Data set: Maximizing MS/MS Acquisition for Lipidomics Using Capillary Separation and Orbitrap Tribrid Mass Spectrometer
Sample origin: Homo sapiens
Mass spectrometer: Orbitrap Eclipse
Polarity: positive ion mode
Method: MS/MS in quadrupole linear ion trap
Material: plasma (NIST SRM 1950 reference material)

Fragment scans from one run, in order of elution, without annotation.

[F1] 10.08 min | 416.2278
strong (>30%): 119.094 120.112 123.144 202.121 216.085
medium (5-30%): 73.029 81.034 111.043 176.010 345.894

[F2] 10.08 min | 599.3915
strong (>30%): 101.084 184.110 185.140 216.070 217.144 298.215 299.153 500.186
medium (5-30%): 102.049 123.133

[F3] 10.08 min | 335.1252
strong (>30%): 81.026 99.006 121.063 122.116 123.082
medium (5-30%): 56.938 84.983 97.046 202.155 318.087

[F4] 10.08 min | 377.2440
strong (>30%): 54.966 55.954 84.076 86.092 122.059 123.044 125.057 183.968 234.176
medium (5-30%): 114.969

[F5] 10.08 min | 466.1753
strong (>30%): 393.122 449.202
medium (5-30%): 84.998 97.022 99.020 113.035 119.038 123.161 202.111 337.069

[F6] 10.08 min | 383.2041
strong (>30%): 383.208
medium (5-30%): 81.081 109.115 121.021 123.027 202.985 219.037 241.934 326.989 365.077

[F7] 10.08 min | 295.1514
strong (>30%): 225.041
medium (5-30%): 56.956 72.992 91.020 221.092 226.924 277.118
weak (<5%): 123.106

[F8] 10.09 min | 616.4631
strong (>30%): 115.086 116.994 123.025 174.904 216.153
medium (5-30%): 97.054 193.198 233.104 258.307 585.662

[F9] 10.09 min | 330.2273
strong (>30%): 80.987 84.962 91.042 115.069 123.122
medium (5-30%): 56.926 99.009 148.957 190.003 198.091

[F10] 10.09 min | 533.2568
strong (>30%): 123.079 166.983 221.072 224.976 239.129 284.944 299.116
medium (5-30%): 148.941 202.087 255.026

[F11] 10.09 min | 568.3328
strong (>30%): 568.332
medium (5-30%): 96.983 98.992 123.160 166.178 202.122 285.181 468.310 485.268 486.192

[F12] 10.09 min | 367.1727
strong (>30%): 202.999 243.992
medium (5-30%): 58.998 84.974 123.066 163.034 225.990 265.040 349.210
weak (<5%): 56.937

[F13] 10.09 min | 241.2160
strong (>30%): 54.923 56.985 69.092 81.107 83.020 84.954 109.061 121.119 222.919 223.249

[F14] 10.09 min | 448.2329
strong (>30%): 119.133 133.071 135.078
medium (5-30%): 68.975 117.105 120.038 129.009 134.057 149.022 151.086

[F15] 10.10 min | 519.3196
strong (>30%): 102.089 519.323
medium (5-30%): 123.080 136.082 299.032 419.201 483.382
weak (<5%): 99.963 184.141 501.294

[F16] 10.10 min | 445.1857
strong (>30%): 91.088 133.058 148.988 203.107 358.899
medium (5-30%): 72.965 119.039 166.975 204.066 340.996

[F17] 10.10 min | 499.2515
strong (>30%): 102.100 123.041 137.024 202.044 216.070 285.200 298.182
medium (5-30%): 84.079 392.321 481.218

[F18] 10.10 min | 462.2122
strong (>30%): 358.913 429.083
medium (5-30%): 73.027 91.046 119.146 133.027 146.977 149.001 167.023 340.921

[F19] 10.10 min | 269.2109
strong (>30%): 54.957 99.100
medium (5-30%): 56.958 69.058 81.040 83.091 85.051 123.075 209.085 251.104

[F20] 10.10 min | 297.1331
strong (>30%): 133.080 134.103 227.971
medium (5-30%): 81.030 109.016 165.058 166.046 167.109 226.068 280.118

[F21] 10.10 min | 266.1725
strong (>30%): 56.977 81.025 95.058 109.145 121.066 123.003 133.080 149.066 225.101 249.253

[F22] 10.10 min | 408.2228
strong (>30%): 69.022 85.048 99.084 102.037 113.054 123.081 141.063 184.029 202.171 279.201

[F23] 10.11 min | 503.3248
strong (>30%): 86.067 121.016 467.364
medium (5-30%): 102.100 119.064 122.997 136.007 299.031 409.038 437.405

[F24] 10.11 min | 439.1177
strong (>30%): 120.966 123.122 344.885 345.205 421.142
medium (5-30%): 136.868 148.968 209.041 241.042 379.045

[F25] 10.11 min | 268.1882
strong (>30%): 57.010 133.035 250.146
medium (5-30%): 81.115 109.126 110.977 123.149 148.864 193.918 222.068

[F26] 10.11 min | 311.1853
strong (>30%): 221.100 225.030 239.128
medium (5-30%): 57.017 73.050 91.014 123.134 147.033 164.963 223.214

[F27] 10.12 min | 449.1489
strong (>30%): 337.058 393.118
medium (5-30%): 119.100 120.038 133.043 134.937

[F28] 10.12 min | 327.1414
strong (>30%): 99.041 327.146
medium (5-30%): 95.115 123.079 153.005 233.023 250.994 309.139
weak (<5%): 137.055 164.007

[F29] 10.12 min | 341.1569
strong (>30%): 73.048 91.050 98.966 176.957 341.152
medium (5-30%): 54.927 123.046 133.065 165.016 325.026

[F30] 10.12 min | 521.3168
strong (>30%): 521.318
medium (5-30%): 102.042 123.110 201.974 299.198 421.197 483.309 485.315
weak (<5%): 159.037 300.991

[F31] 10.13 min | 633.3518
strong (>30%): 123.095 202.053 216.093 284.126 419.245 485.287 526.314 533.315
medium (5-30%): 426.234 432.735

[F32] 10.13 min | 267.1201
strong (>30%): 57.013 68.924 80.976 83.032 95.008 109.094 123.089 133.020 149.108 249.101

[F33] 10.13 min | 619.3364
strong (>30%): 123.088 202.050 419.179
medium (5-30%): 136.035 197.211 221.240 383.294 387.165 501.103 583.316

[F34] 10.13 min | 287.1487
strong (>30%): 62.973 68.965 81.012 99.029 108.991 111.145 201.055 227.090 269.150
medium (5-30%): 241.117

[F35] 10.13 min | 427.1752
strong (>30%): 203.153
medium (5-30%): 56.986 71.053 121.147 139.048 185.126
weak (<5%): 81.042 123.065 202.060

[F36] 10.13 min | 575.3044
strong (>30%): 123.075 139.022 168.046 181.102 195.018 197.140 202.075 216.183 311.124 342.981

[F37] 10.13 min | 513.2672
strong (>30%): 123.099 183.993 495.271
medium (5-30%): 100.954 102.091 105.099 181.084 184.991 237.247 453.207

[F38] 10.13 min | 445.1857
strong (>30%): 99.037 119.107 147.022
medium (5-30%): 68.974 129.089 133.079 135.056 148.992 359.097 360.031

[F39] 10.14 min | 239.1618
strong (>30%): 56.955 72.982 91.006 221.236
medium (5-30%): 89.020 105.078 109.081 121.119 123.163 178.999

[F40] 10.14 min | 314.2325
strong (>30%): 54.917 81.050 85.096 91.083 92.088 149.004 225.032 314.237
medium (5-30%): 99.077 149.970

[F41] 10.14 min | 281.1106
strong (>30%): 117.100 162.981 164.069 165.017 267.044
medium (5-30%): 56.909 73.021 115.068 133.109 134.961

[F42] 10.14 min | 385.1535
strong (>30%): 123.049 222.898 225.047 227.096 239.165 241.075 301.008
medium (5-30%): 90.998 166.999 226.065

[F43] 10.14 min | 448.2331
strong (>30%): 337.034 393.092
medium (5-30%): 119.147

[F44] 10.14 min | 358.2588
strong (>30%): 99.125
medium (5-30%): 54.952 269.150
weak (<5%): 225.150 258.207

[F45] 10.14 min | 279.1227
strong (>30%): 148.947
medium (5-30%): 56.979 219.028
weak (<5%): 81.014 87.011

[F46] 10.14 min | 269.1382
strong (>30%): 54.920 57.017 99.037 100.018 158.051
medium (5-30%): 68.907 70.923 81.088 121.126 210.087

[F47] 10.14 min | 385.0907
strong (>30%): 102.092 221.161 225.022 239.055 385.087
medium (5-30%): 123.117 149.013 202.074 226.983 299.041

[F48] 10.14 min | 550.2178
strong (>30%): 149.004 221.094 222.036 223.027 224.092 225.111 239.111 240.045 241.046 300.980

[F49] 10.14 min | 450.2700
strong (>30%): 337.048 338.086 394.120
medium (5-30%): 98.941 123.118 135.114 184.233 202.193 334.853 393.071

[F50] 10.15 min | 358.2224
strong (>30%): 72.983 91.020 98.986 123.047 143.109 202.075 216.096 250.075 339.153
medium (5-30%): 287.065

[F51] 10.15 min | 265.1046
strong (>30%): 57.016 80.976 83.031 109.089 121.040 123.064 145.040 149.059 223.027 247.180

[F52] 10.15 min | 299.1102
strong (>30%): 281.176
medium (5-30%): 117.089 135.101 162.990 165.056
weak (<5%): 164.013

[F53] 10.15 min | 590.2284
strong (>30%): 142.113
medium (5-30%): 88.090 202.087
weak (<5%): 123.069

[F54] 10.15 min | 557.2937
strong (>30%): 123.067 137.010 197.077 216.033 251.187 277.078 311.304 425.309 539.260
medium (5-30%): 295.222

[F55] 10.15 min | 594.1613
strong (>30%): 577.189
medium (5-30%): 84.051 123.008 184.025 192.859 202.018 284.741 298.270 413.911 517.311

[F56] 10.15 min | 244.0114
strong (>30%): 68.985 115.136 161.925
medium (5-30%): 83.099 84.097 99.126 101.081 102.033 218.001 228.024

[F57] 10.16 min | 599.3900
strong (>30%): 102.103 123.151 184.098 216.119 298.184 385.366 499.267
medium (5-30%): 83.962 166.090 467.351

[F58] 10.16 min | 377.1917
strong (>30%): 54.932 83.002 84.040 115.091 122.163 123.114 125.053 184.140 234.155 335.170

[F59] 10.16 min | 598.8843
strong (>30%): 84.071 102.124 123.091 202.097 246.143 335.220 448.245 476.839 526.418 548.864

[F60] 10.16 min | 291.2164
strong (>30%): 121.054 196.992
medium (5-30%): 56.897 81.109 105.106 109.117 123.143 179.063 217.219 273.124
